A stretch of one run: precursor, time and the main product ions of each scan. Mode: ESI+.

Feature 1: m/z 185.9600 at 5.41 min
(166.996 100%)
(167.970 38%)
(125.956 30%)
(124.936 24%)
(127.032 4%)
(112.972 2%)
(169.094 1%)

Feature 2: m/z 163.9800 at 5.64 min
(119.931 100%)
(103.003 46%)
(60.046 46%)
(104.081 39%)
(61.066 34%)
(105.087 5%)
(85.029 3%)
(120.960 2%)

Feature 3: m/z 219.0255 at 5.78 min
(150.945 100%)
(156.921 66%)
(159.069 48%)
(85.083 15%)
(201.107 11%)
(150.097 7%)
(144.138 3%)
(160.091 1%)

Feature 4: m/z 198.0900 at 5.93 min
(139.044 100%)
(179.132 17%)
(152.063 14%)
(180.146 10%)
(112.966 9%)
(154.003 4%)
(138.127 4%)
(181.125 3%)
(152.989 2%)
(140.178 2%)
(123.096 2%)

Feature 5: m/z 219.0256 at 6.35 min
(156.863 100%)
(159.076 81%)
(150.955 75%)
(85.069 28%)
(201.216 18%)
(144.149 8%)
(160.092 5%)
(145.187 5%)
(150.043 3%)

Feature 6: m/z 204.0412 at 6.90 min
(129.071 100%)
(145.011 71%)
(84.982 36%)
(134.931 19%)
(158.160 15%)
(116.111 10%)
(144.102 8%)
(172.160 6%)
(143.018 3%)
(186.148 3%)
(185.200 3%)

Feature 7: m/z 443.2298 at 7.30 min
(399.194 100%)
(400.185 28%)
(413.303 13%)
(415.300 6%)
(296.138 5%)
(414.303 4%)
(280.184 2%)
(369.083 2%)
(427.331 2%)
(317.110 2%)
(369.963 2%)
(385.135 2%)
(367.049 1%)
(327.090 1%)
(202.034 1%)
(314.019 1%)
(368.052 1%)

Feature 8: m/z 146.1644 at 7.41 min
(129.079 100%)
(72.032 51%)
(75.023 24%)
(87.002 6%)

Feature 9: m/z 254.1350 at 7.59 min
(195.136 100%)
(180.045 38%)
(193.066 31%)
(211.027 15%)
(196.078 14%)
(112.914 10%)
(236.082 8%)
(186.042 8%)
(120.999 7%)
(194.048 5%)
(196.960 5%)
(136.081 4%)
(222.185 4%)
(179.225 3%)
(137.091 1%)
(115.000 1%)

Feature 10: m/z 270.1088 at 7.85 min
(211.046 100%)
(210.107 34%)
(151.057 29%)
(196.061 22%)
(201.985 13%)
(154.104 12%)
(112.876 9%)
(209.083 8%)
(151.997 8%)
(234.044 8%)
(232.043 7%)
(212.954 6%)
(193.008 5%)
(114.904 4%)
(212.047 2%)
(253.091 1%)

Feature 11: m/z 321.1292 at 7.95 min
(245.913 100%)
(201.866 50%)
(150.979 40%)
(208.031 35%)
(150.046 26%)
(260.910 23%)
(204.019 23%)
(261.985 20%)
(192.040 17%)
(210.053 13%)
(246.910 12%)
(112.929 12%)
(230.097 11%)
(248.009 11%)
(186.008 10%)
(209.010 8%)
(166.995 7%)
(203.155 7%)
(193.106 6%)
(262.960 5%)
(114.913 4%)
(180.095 4%)

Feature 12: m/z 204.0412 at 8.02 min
(145.091 100%)
(85.062 52%)
(135.036 39%)
(129.094 33%)
(158.133 29%)
(116.126 16%)
(144.095 14%)
(172.150 10%)
(143.002 9%)
(136.001 6%)
(185.180 5%)
(133.112 4%)
(160.092 2%)
(186.091 2%)
(171.049 1%)

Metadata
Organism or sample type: Mus musculus
Acquired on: LTQ FT
Preparation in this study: Tissue sections analysed by nanospray desorption electrospray ionization (nanoDESI) on LTQ FT with data-dependent acquisition; various spray solvents (methanol, acetonitrile, acetone, ethyl acetate) and m/z ranges.
Material: trunk tissue section
Dataset: mouse embryo tissue section nanoDESI data dependent collection
Accession: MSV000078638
